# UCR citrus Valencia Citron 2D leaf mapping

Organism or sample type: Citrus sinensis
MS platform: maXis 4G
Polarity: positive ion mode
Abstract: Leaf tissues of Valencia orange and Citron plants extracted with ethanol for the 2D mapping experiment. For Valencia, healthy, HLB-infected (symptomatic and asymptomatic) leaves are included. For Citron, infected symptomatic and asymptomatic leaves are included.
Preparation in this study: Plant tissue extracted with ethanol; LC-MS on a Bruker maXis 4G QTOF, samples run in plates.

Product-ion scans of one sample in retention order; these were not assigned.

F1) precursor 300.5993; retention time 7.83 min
[131.048,41]
[159.039,63]
[177.047,75]
[181.060,53]
[182.067,113]
[187.050,44]
[210.072,51]
[211.074,84]
[224.066,55]
[225.094,96]
[231.100,46]
[243.057,99]
[247.061,49]
[262.075,514]
[264.073,102]
[264.099,47]
[271.081,424]
[273.084,136]
[274.048,43]
[276.938,48]
[280.084,651]
[287.091,55]
[289.089,1000]
[289.298,49]
[289.334,44]
[296.107,44]
[298.088,75]
[299.058,51]

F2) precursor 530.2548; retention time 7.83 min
[103.083,40]
[131.049,221]
[159.044,72]
[161.056,41]
[189.055,872]
[190.057,164]
[203.072,218]
[204.074,72]
[217.072,35]
[229.084,56]
[230.095,37]
[243.102,39]
[255.099,55]
[256.103,53]
[269.117,58]
[270.988,37]
[271.078,47]
[283.131,155]
[286.071,49]
[295.133,43]
[363.090,96]
[377.105,47]
[485.194,1000]
[486.199,354]
[487.201,80]
[504.169,47]
[527.339,36]
[530.259,56]

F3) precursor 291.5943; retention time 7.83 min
[95.089,53]
[153.069,79]
[159.045,64]
[165.066,79]
[181.061,60]
[189.056,66]
[196.780,55]
[206.089,58]
[210.060,64]
[211.072,79]
[226.045,66]
[238.095,73]
[242.927,58]
[244.060,75]
[246.023,62]
[251.062,105]
[252.989,60]
[262.075,205]
[271.079,291]
[271.294,60]
[272.088,124]
[273.072,58]
[274.203,73]
[280.086,735]
[280.131,55]
[281.095,71]
[284.951,56]
[289.089,1000]

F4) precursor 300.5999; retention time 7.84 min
[155.085,50]
[168.046,53]
[177.047,78]
[179.055,31]
[183.078,48]
[188.848,40]
[189.064,39]
[210.064,57]
[211.071,65]
[218.963,33]
[225.089,67]
[227.031,31]
[229.031,35]
[229.085,43]
[231.104,46]
[261.068,42]
[262.079,235]
[264.100,48]
[271.079,295]
[275.857,36]
[280.085,301]
[280.702,34]
[282.795,33]
[288.049,30]
[288.070,34]
[289.090,1000]
[292.076,30]
[293.049,34]

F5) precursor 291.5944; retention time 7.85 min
[109.066,112]
[121.098,125]
[133.101,121]
[142.084,121]
[143.000,143]
[165.984,112]
[168.041,170]
[172.948,170]
[173.131,112]
[184.044,121]
[203.062,112]
[213.045,130]
[235.079,125]
[251.071,192]
[262.077,201]
[268.942,112]
[269.036,116]
[271.081,335]
[271.271,143]
[272.085,143]
[279.195,143]
[280.086,1000]
[280.144,201]
[280.239,263]
[281.087,125]
[289.093,884]
[289.310,134]
[290.080,134]

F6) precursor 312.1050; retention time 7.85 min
[95.128,643]
[130.073,518]
[141.052,554]
[149.062,768]
[176.051,482]
[183.079,696]
[205.808,804]
[209.032,786]
[211.073,1000]
[218.067,554]
[219.055,625]
[242.112,536]
[243.110,500]
[263.098,554]
[268.298,768]
[278.955,500]
[279.043,536]
[279.065,857]
[280.143,518]
[282.165,696]
[287.085,500]
[288.077,714]
[289.095,893]
[290.072,696]
[291.146,929]
[291.917,536]
[309.904,554]
[310.310,732]

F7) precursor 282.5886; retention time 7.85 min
[143.043,140]
[156.080,116]
[159.024,104]
[161.135,136]
[173.018,104]
[184.085,128]
[189.057,104]
[201.160,96]
[210.074,116]
[211.074,96]
[249.918,88]
[253.048,92]
[258.107,96]
[259.127,140]
[260.919,108]
[262.084,120]
[262.292,116]
[265.247,108]
[271.000,92]
[271.041,112]
[271.082,540]
[271.292,136]
[272.086,100]
[274.233,92]
[279.126,124]
[280.083,1000]
[281.010,92]
[281.081,224]

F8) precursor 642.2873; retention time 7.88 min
[98.985,16]
[207.847,16]
[250.107,13]
[426.157,13]
[437.179,42]
[448.173,13]
[450.174,19]
[451.172,13]
[453.192,16]
[461.368,14]
[464.184,65]
[465.198,23]
[491.215,18]
[516.219,22]
[528.221,195]
[529.224,185]
[530.233,58]
[531.225,25]
[541.222,57]
[542.236,78]
[543.242,21]
[557.720,18]
[561.400,26]
[568.259,33]
[583.250,14]
[584.257,16]
[625.775,13]
[642.286,1000]

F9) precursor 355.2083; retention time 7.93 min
[112.992,240]
[130.992,118]
[143.082,163]
[147.113,309]
[149.014,135]
[157.015,267]
[157.107,118]
[177.046,441]
[195.054,236]
[201.161,215]
[214.167,132]
[233.066,1000]
[244.142,309]
[251.078,455]
[255.073,156]
[256.093,139]
[258.135,128]
[263.153,194]
[272.154,524]
[277.169,194]
[285.259,122]
[286.171,149]
[294.205,122]
[295.246,167]
[299.277,125]
[323.189,497]
[332.198,146]
[343.711,125]

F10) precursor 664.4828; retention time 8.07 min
[81.031,81]
[81.070,14]
[95.086,18]
[107.084,13]
[119.088,18]
[121.101,11]
[123.116,11]
[125.057,114]
[133.104,11]
[143.069,12]
[147.117,19]
[159.036,10]
[163.148,93]
[177.042,12]
[183.100,21]
[203.178,59]
[204.184,22]
[221.190,47]
[235.085,12]
[243.172,315]
[244.172,28]
[261.183,22]
[345.240,1000]
[346.244,131]
[361.203,11]
[379.215,44]

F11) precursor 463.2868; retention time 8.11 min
[83.084,56]
[97.105,51]
[105.032,48]
[147.100,50]
[149.134,54]
[151.148,84]
[196.969,50]
[201.050,127]
[233.185,75]
[235.100,57]
[255.874,50]
[267.174,53]
[268.086,51]
[289.891,53]
[297.085,53]
[297.900,47]
[337.273,1000]
[338.275,84]
[339.283,71]
[375.898,51]
[377.197,118]
[379.219,113]
[410.172,48]
[414.189,53]
[415.185,80]
[433.195,125]
[451.206,69]
[456.213,56]

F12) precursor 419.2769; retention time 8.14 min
[79.054,15]
[135.114,16]
[147.874,13]
[148.076,19]
[159.032,15]
[163.152,19]
[214.084,13]
[243.107,14]
[277.095,13]
[283.064,14]
[292.099,13]
[301.022,15]
[305.082,22]
[327.856,20]
[328.899,16]
[329.834,17]
[333.155,21]
[336.750,17]
[354.128,16]
[362.185,21]
[369.138,14]
[390.846,17]
[392.216,18]
[393.745,17]
[394.475,16]
[405.257,15]
[415.119,14]
[419.277,1000]

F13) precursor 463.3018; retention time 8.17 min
[94.072,19]
[109.103,23]
[123.115,25]
[154.978,22]
[155.009,43]
[156.077,31]
[172.066,19]
[175.157,34]
[183.040,35]
[201.055,32]
[229.085,25]
[258.988,25]
[323.108,23]
[327.190,23]
[337.224,32]
[337.275,265]
[338.280,43]
[375.190,30]
[387.351,22]
[389.864,24]
[393.192,65]
[403.184,39]
[411.859,23]
[433.195,57]
[445.154,20]
[451.202,28]
[456.194,23]
[463.303,1000]

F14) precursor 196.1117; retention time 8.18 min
[93.067,260]
[116.978,280]
[118.944,200]
[129.068,170]
[133.040,310]
[133.964,230]
[149.181,370]
[155.086,440]
[156.964,170]
[161.031,1000]
[169.820,190]
[169.882,380]
[170.044,290]
[170.172,220]
[171.082,270]
[174.971,680]
[176.203,130]
[179.046,210]
[182.054,260]
[184.049,150]
[191.054,300]
[192.785,220]
[192.979,270]
[193.055,190]
[196.108,430]

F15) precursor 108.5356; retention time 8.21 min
[87.005,1000]
[95.013,328]
[96.002,344]
[98.010,271]

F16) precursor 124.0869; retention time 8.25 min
[84.960,184]
[124.087,1000]

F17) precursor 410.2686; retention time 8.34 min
[86.024,44]
[95.084,23]
[119.048,27]
[121.027,273]
[133.029,25]
[157.001,24]
[164.044,27]
[164.069,137]
[165.070,23]
[175.109,23]
[180.066,890]
[180.112,27]
[181.067,86]
[182.043,28]
[202.162,25]
[204.184,32]
[248.126,101]
[281.209,32]
[315.187,25]
[342.204,25]
[349.141,61]
[364.144,31]
[367.149,24]
[375.666,24]
[377.922,29]
[380.397,25]
[388.892,39]
[410.270,1000]

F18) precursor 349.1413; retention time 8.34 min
[107.962,122]
[213.016,87]
[214.900,79]
[221.955,114]
[222.949,79]
[230.101,114]
[242.941,148]
[245.177,100]
[251.002,140]
[277.856,79]
[279.142,79]
[282.732,96]
[287.068,162]
[300.879,92]
[300.905,118]
[307.871,92]
[308.895,87]
[318.058,109]
[318.217,74]
[323.188,87]
[329.710,87]
[332.848,100]
[333.304,92]
[342.932,74]
[344.064,96]
[345.110,87]
[347.183,74]
[349.137,1000]

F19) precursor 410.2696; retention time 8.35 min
[86.027,17]
[105.069,14]
[107.053,22]
[118.910,15]
[119.092,15]
[121.030,187]
[161.126,15]
[164.070,194]
[165.079,25]
[180.065,672]
[181.031,17]
[181.068,51]
[183.078,16]
[248.132,46]
[265.112,16]
[312.736,16]
[331.400,14]
[342.204,42]
[349.137,17]
[357.315,17]
[374.844,21]
[375.665,22]
[384.662,18]
[388.794,22]
[388.900,42]
[403.910,14]
[405.121,31]
[410.270,1000]

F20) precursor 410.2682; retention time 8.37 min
[90.975,40]
[93.068,46]
[121.030,228]
[121.100,68]
[124.936,46]
[133.110,44]
[136.080,52]
[164.073,210]
[178.084,37]
[180.064,864]
[193.173,38]
[221.146,57]
[238.007,38]
[248.127,157]
[255.060,71]
[342.209,48]
[343.270,35]
[343.974,44]
[348.377,46]
[351.191,40]
[361.254,37]
[364.071,38]
[378.879,56]
[386.895,70]
[388.894,57]
[397.356,38]
[405.123,37]
[410.272,1000]

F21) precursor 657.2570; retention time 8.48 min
[91.057,69]
[147.098,78]
[378.323,68]
[468.193,114]
[469.187,191]
[471.192,73]
[478.013,68]
[478.269,68]
[481.158,68]
[482.164,69]
[483.169,81]
[495.173,68]
[496.177,119]
[497.171,73]
[499.169,145]
[510.176,68]
[515.190,69]
[569.229,276]
[570.238,187]
[571.234,87]
[597.237,1000]
[598.234,257]
[599.242,276]
[600.215,107]
[628.260,68]
[630.257,83]
[655.302,107]
[657.251,903]

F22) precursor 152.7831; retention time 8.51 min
[127.083,796]
[149.048,1000]
[150.176,614]

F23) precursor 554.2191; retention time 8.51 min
[183.080,10]
[229.147,10]
[231.130,10]
[242.044,11]
[256.148,12]
[268.091,17]
[269.073,10]
[280.060,46]
[286.071,11]
[288.097,10]
[292.059,10]
[292.098,19]
[293.077,11]
[306.072,13]
[308.042,13]
[310.108,181]
[311.110,42]
[312.107,11]
[323.081,19]
[338.102,270]
[339.106,52]
[423.395,10]
[478.145,13]
[486.794,14]
[536.215,34]
[539.507,10]
[544.770,12]
[554.219,1000]

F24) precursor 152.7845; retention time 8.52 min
[95.060,471]
[127.084,1000]
[150.047,647]

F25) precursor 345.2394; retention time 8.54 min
[84.054,51]
[134.942,45]
[163.068,45]
[163.147,49]
[197.039,51]
[207.136,77]
[209.014,49]
[210.088,35]
[229.086,53]
[229.169,77]
[265.920,81]
[266.284,85]
[266.922,61]
[267.021,41]
[280.921,77]
[281.904,51]
[291.885,37]
[302.132,57]
[304.048,39]
[308.871,49]
[324.392,51]
[325.047,47]
[329.817,65]
[335.396,43]
[335.888,96]
[339.022,91]
[343.221,69]
[345.238,1000]

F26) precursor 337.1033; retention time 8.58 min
[111.082,70]
[144.052,51]
[145.022,54]
[189.136,59]
[203.125,97]
[209.013,65]
[217.156,62]
[233.071,40]
[264.158,56]
[269.920,83]
[271.142,67]
[271.919,48]
[274.896,86]
[281.072,59]
[295.179,94]
[296.916,70]
[308.851,65]
[308.900,65]
[311.995,70]
[319.305,113]
[320.295,67]
[323.695,124]
[325.154,62]
[335.159,134]
[337.106,1000]

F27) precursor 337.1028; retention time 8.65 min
[80.949,105]
[117.957,88]
[122.107,79]
[149.087,159]
[175.032,142]
[175.143,142]
[202.093,100]
[202.167,92]
[215.025,79]
[245.119,79]
[245.223,96]
[254.912,138]
[259.206,176]
[265.128,105]
[273.036,172]
[284.916,109]
[290.896,138]
[309.905,79]
[312.003,167]
[314.373,109]
[319.084,117]
[322.352,84]
[323.392,105]
[324.973,109]
[332.094,92]
[335.116,155]
[335.215,96]
[337.104,1000]

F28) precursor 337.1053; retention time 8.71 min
[86.063,127]
[95.069,106]
[95.085,92]
[126.087,102]
[128.105,99]
[178.966,88]
[229.086,88]
[256.090,102]
[262.184,95]
[263.884,117]
[267.182,92]
[280.266,95]
[282.932,117]
[290.912,92]
[297.976,102]
[298.697,113]
[308.906,194]
[310.870,113]
[310.925,102]
[313.881,110]
[314.906,120]
[318.677,113]
[319.306,117]
[320.359,88]
[321.941,106]
[324.125,92]
[325.093,120]
[337.101,1000]

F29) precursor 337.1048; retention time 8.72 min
[142.072,86]
[159.034,134]
[177.010,116]
[178.050,72]
[184.164,106]
[185.109,120]
[194.960,120]
[195.050,96]
[223.061,72]
[229.086,103]
[230.925,147]
[233.005,65]
[243.904,75]
[245.119,103]
[248.104,82]
[259.123,68]
[270.920,79]
[274.237,86]
[279.221,72]
[282.105,75]
[289.112,68]
[294.170,65]
[294.288,65]
[304.671,110]
[315.160,127]
[319.298,209]
[335.260,140]
[337.104,1000]

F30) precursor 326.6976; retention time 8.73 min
[109.099,434]
[141.024,416]
[147.117,336]
[149.137,336]
[159.028,363]
[161.012,319]
[161.137,283]
[177.040,681]
[195.053,752]
[213.066,283]
[219.076,292]
[220.853,327]
[244.271,292]
[253.093,319]
[259.097,319]
[267.126,327]
[270.153,283]
[271.097,310]
[281.164,434]
[282.170,310]
[295.079,593]
[297.366,425]
[299.954,292]
[306.186,1000]
[306.693,602]
[308.183,345]
[315.193,292]
[315.693,425]

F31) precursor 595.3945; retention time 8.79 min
[83.048,73]
[89.060,162]
[93.043,89]
[129.086,73]
[177.125,101]
[190.145,84]
[252.228,73]
[309.737,104]
[335.271,109]
[337.114,144]
[340.902,84]
[351.130,84]
[381.792,86]
[415.253,106]
[434.325,99]
[466.361,104]
[475.294,142]
[503.185,76]
[516.116,78]
[524.143,99]
[524.964,76]
[536.121,177]
[537.391,154]
[538.393,109]
[562.851,78]
[562.982,86]
[591.674,94]
[595.399,1000]

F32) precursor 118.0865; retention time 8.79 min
[76.926,64]
[118.086,1000]

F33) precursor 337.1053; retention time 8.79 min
[95.083,84]
[111.048,65]
[136.922,96]
[174.990,79]
[189.157,65]
[191.948,132]
[207.049,90]
[237.002,84]
[239.117,67]
[260.883,101]
[261.078,70]
[264.123,65]
[264.155,121]
[267.019,62]
[267.911,79]
[269.920,81]
[270.149,62]
[275.123,65]
[276.893,76]
[290.894,107]
[294.168,129]
[301.210,67]
[308.911,152]
[311.915,70]
[315.072,67]
[315.889,70]
[335.222,65]
[337.108,1000]

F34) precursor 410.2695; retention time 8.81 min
[87.028,7]
[96.085,9]
[107.049,9]
[111.043,8]
[121.028,364]
[122.031,59]
[137.022,8]
[162.053,8]
[164.072,41]
[180.065,181]
[181.066,12]
[182.037,12]
[189.086,11]
[220.924,6]
[222.190,8]
[230.119,6]
[246.107,9]
[248.123,23]
[309.204,7]
[317.195,16]
[333.188,7]
[342.222,10]
[354.899,8]
[368.881,6]
[372.028,7]
[387.834,6]
[398.866,7]
[410.269,1000]

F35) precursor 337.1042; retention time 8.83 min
[102.090,98]
[115.999,106]
[121.101,90]
[126.965,131]
[135.979,122]
[147.116,98]
[163.071,163]
[202.981,94]
[209.074,90]
[245.151,82]
[248.177,155]
[254.010,114]
[275.237,118]
[280.870,131]
[281.059,127]
[282.245,98]
[286.356,106]
[288.130,114]
[295.232,82]
[297.184,122]
[303.102,86]
[308.105,106]
[308.380,139]
[313.151,78]
[314.885,110]
[321.254,98]
[334.874,86]
[337.101,1000]

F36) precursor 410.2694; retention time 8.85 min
[86.024,22]
[96.082,17]
[107.050,30]
[119.091,14]
[121.028,674]
[122.031,30]
[162.056,10]
[164.071,42]
[175.152,9]
[180.064,308]
[181.068,40]
[189.089,10]
[204.175,8]
[213.090,8]
[232.133,12]
[244.108,8]
[248.128,31]
[249.131,9]
[328.368,7]
[335.192,10]
[342.174,8]
[342.206,33]
[365.174,9]
[386.215,7]
[391.161,8]
[400.171,12]
[408.180,9]
[410.269,1000]

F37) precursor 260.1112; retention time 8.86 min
[118.956,144]
[133.046,153]
[143.088,157]
[166.045,157]
[187.038,204]
[189.051,394]
[193.046,157]
[200.087,139]
[201.053,324]
[203.069,259]
[203.923,181]
[205.050,440]
[213.060,199]
[214.091,144]
[216.075,204]
[217.049,1000]
[217.087,241]
[217.137,171]
[221.055,153]
[227.070,412]
[228.092,741]
[229.048,625]
[237.097,755]
[239.023,199]
[244.070,232]
[245.074,222]
[246.106,167]
[258.113,384]

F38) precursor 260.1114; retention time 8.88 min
[168.090,329]
[171.045,287]
[186.061,207]
[189.055,366]
[199.079,250]
[201.019,201]
[202.060,299]
[205.049,604]
[206.122,207]
[209.065,427]
[213.052,348]
[216.080,256]
[217.052,488]
[219.075,287]
[225.121,207]
[227.067,360]
[228.089,439]
[228.977,226]
[229.051,1000]
[231.065,195]
[231.930,335]
[234.117,220]
[237.099,433]
[241.079,287]
[244.071,494]
[249.108,500]
[258.111,409]
[258.285,207]

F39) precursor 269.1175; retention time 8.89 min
[144.019,195]
[146.083,157]
[154.049,167]
[167.039,138]
[175.020,171]
[178.064,143]
[182.056,176]
[185.051,181]
[195.055,190]
[196.044,143]
[198.056,143]
[200.059,171]
[212.072,219]
[212.095,133]
[212.136,143]
[213.075,190]
[217.821,205]
[220.087,195]
[228.092,914]
[235.024,162]
[237.097,1000]
[249.105,452]
[254.247,138]
[255.068,138]
[258.087,148]
[260.114,524]
[262.935,143]
[265.085,143]

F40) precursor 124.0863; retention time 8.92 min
[84.960,134]
[102.974,38]
[110.034,53]
[124.085,1000]

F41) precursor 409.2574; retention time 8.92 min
[131.084,105]
[162.054,77]
[182.045,86]
[189.055,80]
[201.091,77]
[202.033,86]
[207.071,80]
[213.073,77]
[223.113,86]
[226.952,95]
[232.931,98]
[241.219,206]
[248.948,74]
[262.986,77]
[273.069,80]
[297.873,108]
[298.120,86]
[314.274,74]
[344.268,92]
[366.020,80]
[367.416,83]
[367.451,80]
[370.873,126]
[376.121,89]
[376.667,77]
[379.994,80]
[387.192,102]
[409.259,1000]

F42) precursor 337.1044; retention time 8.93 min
[85.102,124]
[133.014,120]
[159.119,116]
[177.016,71]
[189.023,71]
[190.058,111]
[213.029,98]
[220.139,89]
[225.038,80]
[241.216,107]
[259.123,191]
[270.881,138]
[272.163,84]
[274.802,93]
[278.907,129]
[290.101,107]
[291.890,80]
[295.028,138]
[299.006,111]
[308.867,107]
[310.071,102]
[315.127,84]
[321.133,178]
[322.069,67]
[324.108,129]
[328.835,80]
[332.925,84]
[337.104,1000]

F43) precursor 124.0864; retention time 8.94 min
[84.960,117]
[124.086,1000]

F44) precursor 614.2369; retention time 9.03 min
[133.087,75]
[186.125,55]
[191.030,84]
[197.783,69]
[218.043,54]
[257.074,80]
[258.084,90]
[266.186,61]
[286.092,69]
[287.084,277]
[297.186,67]
[298.073,59]
[300.085,78]
[302.103,352]
[303.109,71]
[304.104,82]
[354.127,101]
[368.149,113]
[454.274,61]
[456.075,71]
[473.790,80]
[485.803,96]
[504.559,73]
[524.516,55]
[543.251,65]
[572.260,128]
[587.990,54]
[614.239,1000]

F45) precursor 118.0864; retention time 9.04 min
[94.943,84]
[118.085,1000]

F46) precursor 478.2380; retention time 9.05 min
[155.083,55]
[157.086,44]
[182.094,70]
[199.040,46]
[204.090,42]
[206.092,49]
[207.107,70]
[213.056,79]
[220.113,110]
[221.115,55]
[234.130,176]
[235.134,159]
[236.136,136]
[239.073,45]
[250.158,1000]
[251.076,47]
[251.162,189]
[252.163,48]
[253.087,47]
[260.138,71]
[316.207,191]
[338.113,56]
[396.169,59]
[407.147,47]
[422.172,53]
[423.035,62]
[435.078,43]
[478.235,888]

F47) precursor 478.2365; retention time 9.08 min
[121.030,58]
[169.121,92]
[178.078,42]
[181.090,76]
[192.079,40]
[193.085,55]
[194.100,55]
[206.095,67]
[210.120,49]
[210.947,45]
[220.114,104]
[234.132,70]
[235.078,45]
[235.134,199]
[236.141,47]
[248.151,98]
[250.158,1000]
[251.167,166]
[260.142,51]
[284.108,44]
[289.938,43]
[316.206,116]
[317.209,48]
[319.128,69]
[354.113,60]
[422.179,55]
[431.858,52]
[478.239,644]

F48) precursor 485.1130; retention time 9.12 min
[150.043,20]
[162.040,15]
[197.919,26]
[215.989,13]
[220.935,17]
[223.061,31]
[227.035,30]
[234.161,15]
[243.115,16]
[286.028,13]
[286.357,14]
[299.069,32]
[319.110,27]
[330.029,21]
[339.214,16]
[356.892,13]
[368.889,14]
[376.162,21]
[394.324,14]
[426.269,16]
[428.810,16]
[440.317,13]
[445.979,16]
[449.831,23]
[451.506,15]
[473.384,13]
[480.016,13]
[485.114,1000]

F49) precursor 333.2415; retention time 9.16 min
[81.071,214]
[95.085,231]
[109.065,105]
[121.064,105]
[123.120,101]
[131.087,113]
[133.100,92]
[137.138,143]
[173.124,134]
[199.147,97]
[201.119,109]
[219.137,88]
[235.130,92]
[239.223,97]
[240.960,113]
[242.161,139]
[259.190,101]
[262.037,92]
[275.253,97]
[289.258,88]
[292.836,88]
[294.887,97]
[309.192,97]
[315.235,126]
[320.879,97]
[322.738,151]
[323.381,88]
[333.244,1000]

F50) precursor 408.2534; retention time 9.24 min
[121.005,101]
[121.028,231]
[145.105,92]
[152.069,160]
[171.853,122]
[187.075,790]
[194.943,118]
[220.167,118]
[228.103,185]
[238.078,126]
[246.108,328]
[249.074,130]
[262.926,92]
[287.873,109]
[290.205,101]
[293.914,143]
[311.186,101]
[318.879,101]
[355.213,92]
[361.993,160]
[369.052,118]
[369.150,118]
[369.373,101]
[383.227,118]
[385.165,97]
[387.856,134]
[403.848,139]
[408.257,1000]

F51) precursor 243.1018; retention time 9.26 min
[85.101,129]
[102.932,70]
[105.067,53]
[109.066,70]
[140.144,47]
[143.998,43]
[145.058,53]
[161.049,41]
[175.042,78]
[187.035,57]
[189.056,476]
[198.049,49]
[200.060,49]
[201.055,41]
[201.825,68]
[203.916,57]
[210.160,55]
[211.150,74]
[213.090,45]
[218.889,55]
[219.039,47]
[230.192,45]
[230.916,51]
[236.922,51]
[238.925,64]
[239.942,117]
[241.014,41]
[243.104,1000]
